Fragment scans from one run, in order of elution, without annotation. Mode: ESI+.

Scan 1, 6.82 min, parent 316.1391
105.0328=3059;105.0690=2412;108.0799=3794;121.0399=3206;123.0904=2617;
130.0638=2529;132.0794=2676;144.0441=10000;156.0803=3999;162.9742=3530;
199.0867=7676;200.1089=2676;206.0966=2441;217.0983=3352;226.1042=2793;
248.1141=2529;248.1643=3088;269.1985=3589;270.2094=2617;313.1666=3823;
313.2261=2617;314.2222=2383

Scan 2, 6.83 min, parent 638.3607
102.0666=3547;111.0713=518;117.0911=933;124.0803=3142;131.0697=778;
133.0853=10000;146.0932=2120;155.0986=3406;161.1171=438;166.0901=726;
168.1068=1121;177.1121=6978;178.1157=526;188.1028=577;190.1192=704;
199.1258=3142;221.1389=4404;232.1286=489;243.1516=2019;265.1646=1489;
287.1766=598;309.1909=789

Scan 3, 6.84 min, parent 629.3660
102.0656=1785;124.0798=5264;133.0855=10000;134.0874=1329;144.0764=2795;
146.0928=3215;155.0982=2659;166.0914=2749;167.0870=1353;168.1065=2113;
177.1120=7988;188.1029=2693;199.1255=2375;210.1149=1569;212.1340=1591;
221.1391=4045;232.1277=1591;243.1508=1785;265.1649=1716;282.1152=1569;
353.2163=1261;374.1414=1569

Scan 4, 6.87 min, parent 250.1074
115.0536=2303;116.0607=2097;117.0684=2610;129.0690=807;134.0455=6177;
141.0700=1066;143.0724=2454;144.0794=1035;158.0960=2100;165.0228=1564;
168.0567=1842;170.0611=716;172.0756=2482;173.0826=892;182.0495=10000;
183.0511=1061;184.0754=4224;185.0828=4561;186.0909=7134;187.0942=1758;
228.1381=9600;229.1419=2373

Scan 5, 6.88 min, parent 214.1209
98.0598=2145;105.0324=1238;108.0813=1238;110.0590=3293;110.0946=1375;
114.0896=2930;115.0518=1148;124.0744=10000;125.0788=1405;128.0610=2644;
129.0676=1057;131.0522=1647;131.0865=1238;136.0751=2161;138.0907=1934;
140.0158=1118;144.0434=1148;152.1068=2734;153.1147=6689;154.0738=1556;
166.1227=3521;214.1245=9048

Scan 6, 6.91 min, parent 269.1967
111.9842=2201;115.0546=246;116.0487=1592;121.0274=558;129.9959=685;
144.0439=10000;145.0467=779;152.0169=222;211.1198=270;213.1376=413

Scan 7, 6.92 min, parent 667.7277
102.0665=3992;117.0904=768;124.0802=2961;133.0853=10000;144.0768=1503;
146.0928=2087;155.0984=2566;166.0925=748;167.0849=712;168.1057=959;
177.1120=5767;190.1189=1100;199.1261=3259;210.1160=1115;221.1383=3103;
232.1326=670;243.1529=1785;254.1446=663;265.1643=1036;276.1601=720;
309.1915=945;321.1611=1290

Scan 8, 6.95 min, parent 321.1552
98.0591=980;103.0530=4329;120.0431=596;146.0594=628;178.0791=643;
179.0859=1108;188.0709=983;191.0854=1897;203.1172=593;204.0797=948;
206.0969=2150;216.0809=710;234.0914=5308;235.0940=1041;250.0860=1018;
262.0866=10000;263.0898=1978;304.1342=3250;307.1842=1003;318.1938=928;
319.1798=1393;321.1588=727

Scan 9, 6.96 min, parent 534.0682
102.0664=4568;111.0717=419;117.0903=655;124.0799=5078;131.0697=533;
133.0852=10000;134.0882=613;146.0931=3625;155.0986=4014;166.0892=556;
168.1071=1351;177.1122=6943;178.1168=440;188.1034=399;190.1194=621;
199.1252=2659;221.1385=3550;243.1514=1367;254.1431=378;265.1644=1311;
279.8410=384;309.1898=423

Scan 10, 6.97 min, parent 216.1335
103.0545=1588;110.0603=1570;115.0536=10000;118.0627=1625;124.0749=2671;
127.0545=1498;128.0609=6821;129.0690=2654;131.0703=1787;134.0183=1823;
142.0657=1968;143.0847=4856;152.1066=1390;153.1137=1553;158.0964=1606;
165.0710=1426;168.0795=1516;170.0961=4746;174.0363=1481;187.1216=1462;
191.0842=3467;192.0929=1697

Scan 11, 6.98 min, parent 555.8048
102.0665=4126;111.0718=465;117.0901=556;124.0799=4771;131.0693=532;
133.0853=10000;134.0888=482;144.0765=886;146.0933=3264;155.0986=3435;
166.0901=976;168.1069=1559;177.1123=6245;188.1030=776;190.1196=603;
199.1252=2079;210.1159=482;221.1384=3037;243.1517=1245;265.1648=1214;
309.1913=513;555.8066=551

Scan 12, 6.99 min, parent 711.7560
102.0673=996;113.0573=515;117.0897=1091;124.0804=2373;131.0688=565;
133.0851=10000;144.0779=1259;146.0934=2205;155.0987=3040;166.0908=504;
168.1054=1181;175.0962=1192;177.1126=4644;188.1038=515;190.1178=476;
199.1263=1544;210.1167=851;219.1187=554;221.1380=3230;243.1507=3027;
265.1637=1757;309.1931=453

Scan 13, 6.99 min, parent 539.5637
102.0657=3530;117.0900=1139;124.0799=5698;131.0701=779;133.0854=10000;
144.0764=2104;146.0933=2778;155.0989=3828;166.0901=1761;168.1071=1842;
177.1122=6812;188.1027=1648;190.1215=695;199.1252=1858;221.1379=3582;
232.1297=1324;243.1493=1370;260.1316=1704;265.1653=1349;282.1131=2844;
287.1691=703;309.1909=759

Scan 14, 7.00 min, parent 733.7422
102.0671=1737;124.0804=2201;133.0854=10000;134.0874=928;144.0760=3887;
146.0920=1340;155.0986=1577;166.0900=2150;168.1086=1670;177.1123=5640;
188.1021=1729;199.1251=2715;210.1162=2277;219.1217=851;221.1389=2242;
232.1290=1763;243.1519=1121;254.1416=1021;260.1275=902;265.1655=1375;
276.1562=1071;733.7471=3000

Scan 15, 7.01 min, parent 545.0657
102.0664=4917;111.0711=724;117.0904=677;124.0797=4822;133.0852=10000;
134.0893=627;144.0773=505;146.0932=4534;155.0984=4275;166.0906=602;
168.1064=1236;175.0965=460;177.1121=7642;188.1029=617;190.1189=1141;
199.1252=3257;221.1378=3203;243.1513=1890;260.1331=514;265.1648=1556;
282.1125=608;309.1899=746

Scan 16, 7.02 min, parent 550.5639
102.0665=4028;111.0715=547;117.0896=731;124.0801=4990;133.0854=10000;
144.0764=1265;146.0929=3213;155.0992=2072;166.0903=1248;168.1070=1693;
175.0969=584;177.1124=6074;188.1030=886;190.1208=542;199.1242=1826;
210.1148=966;221.1375=2942;232.1284=740;243.1515=1299;260.1306=536;
265.1657=1061;464.3079=1512

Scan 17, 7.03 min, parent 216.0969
103.0527=264;115.0533=9043;116.0579=1122;117.0684=283;127.0534=596;
128.0614=9326;129.0684=4192;130.0750=676;140.0487=768;141.0691=506;
142.0647=4077;143.0849=10000;144.0874=1272;145.0641=245;152.0616=750;
153.0694=1749;154.0650=714;155.0651=627;168.0807=1440;169.0884=803;
170.0968=4797;171.0997=664

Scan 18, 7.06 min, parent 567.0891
102.0665=3596;117.0902=555;124.0800=4333;131.0694=693;133.0854=10000;
144.0775=859;146.0935=3225;155.0988=4382;166.0900=748;168.1069=1981;
177.1125=7061;178.1154=533;190.1205=980;199.1254=2283;210.1165=818;
212.1329=462;221.1387=3579;232.1293=612;243.1521=1733;265.1646=1488;
309.1914=861;565.3707=2217

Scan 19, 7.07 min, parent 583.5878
102.0662=3643;117.0904=836;124.0799=5068;131.0694=671;133.0851=10000;
134.0882=476;144.0761=1761;146.0933=3389;155.0986=4224;166.0897=2013;
168.1066=1534;177.1123=6509;188.1029=1389;190.1204=638;199.1249=2659;
210.1161=919;221.1382=3345;232.1300=1399;243.1509=1443;254.1431=972;
265.1643=1555;309.1907=659

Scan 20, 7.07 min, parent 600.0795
102.0664=3977;117.0900=657;124.0799=4211;131.0694=632;133.0853=10000;
144.0763=1290;146.0931=2947;155.0986=3252;166.0902=1378;168.1070=1525;
177.1123=6343;188.1031=1013;190.1198=897;199.1252=2145;210.1169=599;
221.1386=3464;232.1293=648;243.1513=1636;254.1428=493;265.1644=1322;
309.1903=594;600.0871=789

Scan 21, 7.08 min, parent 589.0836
102.0663=4038;117.0899=573;124.0800=4695;131.0692=475;133.0854=10000;
134.0885=624;144.0768=696;146.0936=2896;155.0989=3560;166.0899=674;
168.1071=1621;177.1121=7446;188.1033=527;190.1196=858;199.1251=2563;
212.1337=534;221.1384=3462;232.1304=415;243.1512=1719;254.1425=430;
265.1647=1483;309.1906=651

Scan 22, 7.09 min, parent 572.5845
102.0670=4614;117.0905=863;124.0797=7930;133.0852=10000;144.0765=2896;
146.0921=4692;155.0985=3909;166.0900=1699;168.1072=1536;177.1119=6992;
188.1030=2013;190.1188=1497;199.1259=1908;210.1150=954;219.1206=994;
221.1387=3804;232.1296=1105;235.7921=634;243.1515=1026;254.1386=1065;
265.1663=1268;309.1907=1432

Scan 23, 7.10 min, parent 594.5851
102.0664=3840;117.0904=822;124.0799=5000;131.0699=518;133.0854=10000;
144.0767=1603;146.0938=2244;155.0983=2469;166.0903=1803;168.1068=1442;
177.1121=5371;188.1031=1368;199.1249=1996;210.1167=1043;221.1387=3782;
232.1286=807;243.1510=1498;254.1429=811;265.1648=1294;287.1693=665;
303.1859=605;309.1902=647

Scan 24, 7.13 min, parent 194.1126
95.0850=1127;96.0802=1052;103.0534=1791;105.0689=1550;106.0641=3220;
107.0720=1536;115.0534=1360;118.0644=1733;120.0800=5781;121.0102=10000;
123.0257=1494;124.0381=1200;130.0649=1648;131.0723=1571;132.0800=3423;
133.0876=3674;134.0947=1124;138.0909=1371;148.1119=3867;152.0696=1608;
166.0864=2056;192.0480=3840

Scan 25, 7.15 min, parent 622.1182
102.0663=3789;117.0901=566;124.0800=4707;133.0853=10000;134.0887=635;
144.0763=797;146.0932=3430;155.0987=3127;166.0896=964;168.1069=1384;
175.0961=611;177.1120=6865;188.1035=618;190.1197=873;199.1251=2869;
210.1163=602;221.1384=3674;243.1515=1390;254.1442=508;265.1645=1711;
309.1903=654;353.2178=534

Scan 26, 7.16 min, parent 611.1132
102.0663=3308;117.0900=814;124.0799=4146;131.0699=702;133.0855=10000;
144.0772=1094;146.0935=3145;155.0988=3372;166.0903=1278;168.1069=1520;
175.0958=540;177.1124=7012;188.1031=910;190.1192=1034;199.1257=2339;
210.1161=758;221.1382=3159;243.1511=2053;265.1647=2136;279.8395=518;
309.1903=679;597.2827=1049

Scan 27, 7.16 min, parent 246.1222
103.0527=4155;107.0474=1666;115.0533=6690;117.0689=2009;120.0805=6346;
127.0534=2740;128.0605=8512;129.0701=6025;141.0695=4383;147.0802=1894;
153.0585=2442;155.0608=3812;167.0720=3926;168.0790=2054;170.0945=1757;
190.0723=2511;203.0867=4816;204.0928=4177;226.1223=10000;227.1242=3379;
230.0968=4794;231.1061=2260

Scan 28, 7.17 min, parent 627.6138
102.0661=4783;117.0904=677;124.0800=4861;131.0697=666;133.0856=10000;
144.0758=1493;146.0936=3381;155.0986=3877;166.0903=1774;168.1070=1520;
177.1120=6333;188.1034=1279;190.1196=1025;199.1253=2247;210.1170=1003;
221.1180=592;221.1382=3276;232.1286=1282;243.1517=1320;254.1438=732;
265.1653=1151;309.1913=696

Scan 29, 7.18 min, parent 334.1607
117.0693=7500;129.0690=2568;130.0640=6577;131.0850=3306;157.1013=3916;
164.0696=2798;179.0945=2396;182.0809=2329;186.0917=4275;187.0757=3896;
197.1043=4219;199.0874=3496;204.1028=2952;226.1099=2112;227.1182=10000;
228.1362=3342;238.0689=6929;252.1247=3149;270.1485=9600;285.1063=4695;
288.1592=3540;291.0964=2600

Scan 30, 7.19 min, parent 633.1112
102.0662=3848;117.0901=805;124.0799=5366;131.0689=799;133.0852=10000;
144.0759=1130;146.0937=3025;155.0982=2825;166.0896=876;168.1071=1545;
177.1119=7090;188.1037=590;190.1192=1143;199.1250=2759;210.1166=614;
212.1327=509;221.1377=3274;232.1277=722;243.1503=2382;265.1656=1289;
287.1754=651;309.1902=653

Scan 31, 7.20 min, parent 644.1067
102.0665=3008;117.0899=820;124.0800=3433;131.0696=671;133.0853=10000;
144.0761=811;146.0929=2827;155.0984=2949;166.0893=1048;168.1064=1575;
175.0960=500;177.1122=5693;188.1032=1038;190.1201=599;199.1251=2240;
210.1155=515;212.1343=475;221.1384=3235;243.1511=1552;265.1649=1672;
287.1751=453;309.1896=863

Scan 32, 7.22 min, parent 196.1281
105.0684=1648;106.0640=3379;107.0716=2156;107.0847=2896;108.0797=2267;
120.0800=10000;121.0873=6216;122.0953=6304;123.0987=784;134.0958=5312;
135.1034=3364;136.1093=910;140.0703=1226;148.0747=1128;148.1117=1514;
149.0830=2849;149.1188=1196;150.0904=820;150.1275=7954;151.1304=1143;
163.0990=1437;178.1227=6753

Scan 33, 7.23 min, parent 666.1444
102.0663=3069;117.0901=1169;124.0797=5005;131.0697=559;133.0852=10000;
134.0884=609;144.0765=746;146.0933=3176;155.0983=3496;166.0899=1318;
168.1063=1482;175.0965=701;177.1122=6987;188.1024=814;190.1204=792;
199.1256=2231;210.1160=702;212.1324=584;221.1384=3679;243.1514=1949;
265.1642=2148;309.1901=726

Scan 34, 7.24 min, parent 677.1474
102.0664=2473;117.0896=1001;124.0798=4099;133.0855=10000;134.0884=637;
144.0762=888;146.0932=3196;155.0983=3115;166.0900=1161;168.1067=1456;
175.0963=643;177.1123=6235;188.1035=1143;190.1195=954;199.1251=2502;
210.1169=724;221.1383=3816;232.1302=691;243.1519=1575;254.1423=686;
265.1648=1865;309.1909=855

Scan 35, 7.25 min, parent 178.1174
96.0805=1757;97.9650=1219;101.0019=3584;103.0536=2725;105.0688=2510;
106.0643=3225;107.0724=2151;108.0788=5664;115.0538=4194;117.0669=2725;
118.0661=1255;120.0799=10000;121.0881=5483;122.0946=3547;128.0585=1326;
134.0584=2186;135.1017=4409;149.0822=4087;150.1272=4624;151.1310=2222;
156.1357=1290;160.1075=1326

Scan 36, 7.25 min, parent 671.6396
102.0666=3184;117.0900=1595;124.0799=3279;131.0698=738;133.0853=10000;
144.0770=1443;146.0929=3381;155.0979=3447;166.0902=1979;168.1077=1780;
177.1124=6421;188.1035=1420;190.1195=927;199.1254=1913;210.1155=1327;
221.1382=3540;232.1278=1138;243.1528=1654;265.1651=1866;309.1918=1066;
442.1577=861;669.3729=708

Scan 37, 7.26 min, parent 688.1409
102.0665=2830;117.0900=707;124.0799=4097;131.0693=712;133.0851=10000;
144.0770=1299;146.0933=3452;155.0983=2737;166.0894=1464;168.1068=1656;
177.1119=6572;188.1026=629;190.1196=1129;199.1247=2089;210.1157=930;
221.1382=3103;232.1294=705;243.1516=1658;265.1647=1873;309.1906=667;
356.1469=568;688.1375=557

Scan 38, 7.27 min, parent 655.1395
102.0663=3054;117.0899=1026;124.0804=3735;131.0698=1035;133.0849=10000;
144.0760=1934;146.0922=2976;155.0987=2388;166.0898=1841;168.1073=1467;
177.1118=5059;188.1034=1145;190.1202=997;199.1252=2354;210.1162=1332;
221.1385=3008;232.1302=1344;243.1507=1844;254.1422=873;265.1640=1531;
331.1903=509;442.1563=598

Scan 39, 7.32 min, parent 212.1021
103.0532=4586;106.0640=5249;115.0530=5036;128.0613=5534;129.0688=4967;
130.0655=1546;134.0594=10000;141.0693=5639;152.0615=3785;153.0688=2311;
154.0675=2416;155.0842=2996;156.0805=4265;165.0698=2644;167.0763=2849;
168.0807=6671;169.0879=4976;170.0950=1750;182.0962=2662;184.1120=3869;
194.0964=2792;210.0912=1951

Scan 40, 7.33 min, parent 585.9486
102.0664=4075;111.0721=490;117.0906=663;124.0800=5093;131.0696=553;
133.0853=10000;144.0765=1124;146.0934=3567;155.0986=3398;166.0901=1093;
168.1070=1632;177.1122=6187;188.1030=892;190.1208=931;199.1253=2278;
210.1158=787;212.1328=500;221.1385=3162;232.1300=526;243.1516=1479;
265.1648=1323;309.1911=611

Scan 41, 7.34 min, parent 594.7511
102.0666=4338;117.0903=782;124.0800=4890;131.0695=718;133.0854=10000;
134.0887=541;144.0761=800;146.0935=3660;155.0985=3357;166.0900=1052;
168.1068=2115;177.1123=6670;188.1029=1168;190.1198=1041;199.1252=2561;
210.1165=587;212.1328=482;221.1384=3562;243.1515=1519;254.1430=540;
265.1643=1248;309.1908=689

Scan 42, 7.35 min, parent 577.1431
102.0664=4951;117.0909=680;124.0798=6055;133.0854=10000;144.0759=1490;
146.0931=3503;155.0982=3367;166.0898=1721;168.1076=1813;175.0962=504;
177.1122=5991;188.1028=1490;190.1199=967;199.1255=1362;210.1164=593;
212.1313=580;221.1379=3000;232.1290=1084;243.1510=1539;254.1429=895;
265.1651=1581;309.1902=659

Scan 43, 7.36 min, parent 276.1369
105.0689=765;111.0679=645;116.0606=521;117.0690=720;120.0795=616;
124.0745=691;126.0902=649;129.0693=1671;131.0850=828;146.0956=861;
172.0790=1059;191.0852=1427;192.0929=3049;202.0773=848;203.0849=1142;
204.0936=728;205.1012=529;220.0876=3152;226.1226=1224;228.1385=807;
232.1329=10000;233.1373=1527

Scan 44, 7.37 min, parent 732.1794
102.0660=3169;117.0896=1832;124.0801=3503;131.0695=1312;133.0855=10000;
144.0759=2128;146.0941=3984;155.0983=2384;166.0896=2881;168.1078=1520;
175.0957=1263;177.1120=6514;188.1039=2321;190.1181=1120;199.1235=2087;
210.1167=1256;212.1332=1080;221.1384=3489;232.1294=2288;265.1622=1368;
301.8407=928;316.1348=1160

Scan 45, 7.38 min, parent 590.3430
102.0666=3386;111.0717=625;117.0898=685;124.0801=5884;131.0694=571;
133.0854=10000;144.0770=1658;146.0935=3853;155.0989=3777;166.0894=1770;
168.1063=1803;175.0968=541;177.1121=6626;178.1146=553;188.1035=1152;
190.1187=1038;199.1254=1873;210.1171=936;221.1385=3347;232.1286=914;
243.1506=731;265.1645=1422

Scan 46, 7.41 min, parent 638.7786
102.0665=3479;117.0898=910;124.0799=4758;131.0695=690;133.0854=10000;
134.0891=623;144.0764=1287;146.0932=3584;155.0986=2673;166.0902=1421;
168.1067=1672;175.0954=528;177.1122=5933;188.1026=1300;190.1192=796;
199.1254=2062;210.1159=701;221.1384=3035;232.1292=679;243.1509=1610;
265.1648=1608;309.1906=624

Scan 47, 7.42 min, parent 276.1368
105.0345=771;105.0682=878;108.0797=1188;111.0674=1111;124.0750=1865;
126.0914=965;129.0697=1085;131.0839=771;140.0703=3477;146.0957=1188;
150.1276=1693;172.0788=3967;178.1221=1499;191.0858=1620;192.0930=3660;
196.1334=2351;202.0773=896;203.0858=1305;205.1020=827;220.0885=3506;
232.1331=10000;233.1357=1792

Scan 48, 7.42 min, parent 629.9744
102.0663=4839;117.0899=753;124.0796=5088;131.0697=712;133.0852=10000;
144.0765=1478;146.0935=3330;155.0989=2500;166.0898=1957;168.1077=1600;
177.1122=6040;188.1031=2026;190.1199=1270;199.1253=1609;210.1164=1334;
212.1337=622;221.1381=3665;232.1283=728;243.1520=1090;254.1429=626;
265.1642=1652;276.1555=709

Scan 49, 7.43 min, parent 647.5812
102.0666=3352;117.0898=932;124.0797=4116;131.0695=743;133.0851=10000;
144.0764=1481;146.0933=3423;155.0986=2489;166.0896=1247;168.1066=1964;
175.0966=513;177.1122=5840;188.1035=1088;190.1198=1145;199.1247=1863;
210.1155=1056;212.1335=632;221.1384=3152;232.1296=758;243.1512=1460;
265.1644=1458;309.1907=610

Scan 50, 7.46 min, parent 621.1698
102.0663=4673;117.0913=831;124.0798=4128;131.0702=684;133.0852=10000;
144.0770=1353;146.0931=2974;155.0985=2837;166.0898=1332;168.1068=1718;
175.0954=498;177.1118=5776;188.1031=1418;190.1203=684;199.1252=2330;
210.1159=1251;221.1384=3066;232.1289=1050;243.1520=1508;254.1419=620;
265.1647=1323;309.1902=630

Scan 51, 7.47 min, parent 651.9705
102.0663=3850;117.0898=1136;124.0800=5195;131.0692=589;133.0851=10000;
134.0884=748;144.0762=1658;146.0932=3572;155.0987=2869;166.0903=1525;
168.1070=1576;175.0965=599;177.1120=6333;188.1026=1412;190.1203=1246;
199.1252=1770;210.1167=877;221.1385=3484;243.1518=1677;254.1424=706;
265.1655=1373;309.1910=620

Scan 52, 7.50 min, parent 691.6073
102.0664=3540;117.0902=1421;124.0799=4590;131.0686=724;133.0852=10000;
144.0759=1802;146.0936=3313;155.0984=3142;166.0901=2256;168.1066=2062;
175.0959=659;177.1124=7954;188.1035=1276;190.1197=664;199.1249=2301;
210.1157=1035;221.1386=2722;232.1305=829;243.1514=1304;254.1433=859;
265.1652=1937;291.1860=641

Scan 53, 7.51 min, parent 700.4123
102.0665=2908;117.0904=950;124.0797=3428;133.0852=10000;144.0764=1465;
146.0933=2871;155.0983=2610;166.0899=2084;168.1067=1962;177.1120=6230;
188.1034=1111;190.1198=1459;199.1255=2225;210.1172=930;212.1327=777;
221.1381=3025;232.1301=857;243.1504=1274;265.1646=1859;291.1855=2104;
309.1914=800;698.3934=821

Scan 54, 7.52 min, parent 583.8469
102.0665=5459;117.0899=645;124.0798=6079;133.0853=10000;134.0882=563;
144.0761=1003;146.0931=3779;155.0986=3259;166.0898=1515;168.1066=2164;
177.1121=5801;188.1039=698;190.1196=1393;199.1255=2079;210.1169=851;
221.1379=2986;243.1518=1320;265.1642=1768;291.1852=6436;292.1887=1613;
294.1514=1043;309.1905=584

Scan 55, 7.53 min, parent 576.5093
102.0664=5327;111.0713=596;117.0903=884;124.0797=6343;133.0855=10000;
144.0764=1647;146.0932=4551;155.0986=3533;166.0893=1495;168.1069=2025;
177.1120=5996;188.1027=984;190.1192=1074;199.1251=2445;220.1121=610;
221.1390=2710;232.1286=582;243.1516=1580;265.1633=1326;274.1579=577;
291.1854=6289;292.1892=2004

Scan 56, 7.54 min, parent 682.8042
102.0666=1633;117.0906=630;124.0799=1949;133.0851=4783;134.0891=483;
144.0759=905;146.0933=1327;155.0989=1119;166.0898=1074;168.1068=864;
177.1121=2864;188.1029=841;190.1195=539;199.1249=850;210.1159=477;
220.1114=999;221.1389=1570;232.1297=611;243.1514=598;274.1584=923;
291.1854=10000;292.1883=2292

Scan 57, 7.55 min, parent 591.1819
102.0663=4087;117.0897=889;124.0798=5381;133.0856=10000;144.0762=1153;
146.0932=4089;155.0983=2612;166.0903=1361;168.1072=2123;177.1120=5635;
188.1025=815;190.1198=1499;199.1254=2061;210.1159=733;220.1135=626;
221.1386=2329;232.1302=629;243.1512=1124;265.1642=1376;291.1859=4641;
292.1885=1221;309.1900=690

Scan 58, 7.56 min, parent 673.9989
102.0665=1782;117.0901=833;124.0803=2413;133.0853=5420;144.0769=756;
146.0931=1715;155.0986=1353;166.0900=1191;168.1069=1249;177.1122=3708;
188.1032=928;190.1202=665;199.1248=849;210.1161=757;220.1125=817;
221.1385=1553;232.1293=645;243.1516=915;265.1645=911;274.1578=703;
291.1854=10000;292.1889=2310

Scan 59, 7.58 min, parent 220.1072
102.0457=1708;103.0517=3084;104.0485=1901;105.0335=3774;106.0688=1267;
115.0543=10000;116.0470=1901;118.0637=1597;128.0603=1460;129.0682=1597;
142.0660=4076;143.0730=6005;155.0631=1350;158.0813=1433;178.0772=2699;
189.0671=1845;191.0861=3774;192.0919=2920;202.0774=5425;203.0839=4076;
204.0831=1735;205.0929=1708

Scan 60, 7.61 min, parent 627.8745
102.0664=4050;117.0904=947;124.0799=5288;133.0853=10000;144.0764=1142;
146.0932=3125;155.0988=3350;166.0901=1812;168.1074=1770;177.1124=6431;
188.1033=1553;190.1201=1167;199.1247=1635;210.1165=1121;221.1386=2515;
232.1298=1125;243.1513=1324;265.1637=1727;276.1595=1125;291.1855=1008;
312.1564=1250;356.1467=2113

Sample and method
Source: Photorhabdus or Xenorhabdus
Mass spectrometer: impact
Preparation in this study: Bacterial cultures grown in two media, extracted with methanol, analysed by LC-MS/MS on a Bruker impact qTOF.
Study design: A screen of 114 Photorhabdus and Xenorhabdus strains from Thailand, each extracted with methanol after growth in two different media. The aim is to profile the secondary metabolites of the strains.
Extract: methanol
Material: bacterial culture extract
Method: Bruker impact qTOF LC-MS/MS
Study: PhotoXeno Thai screen
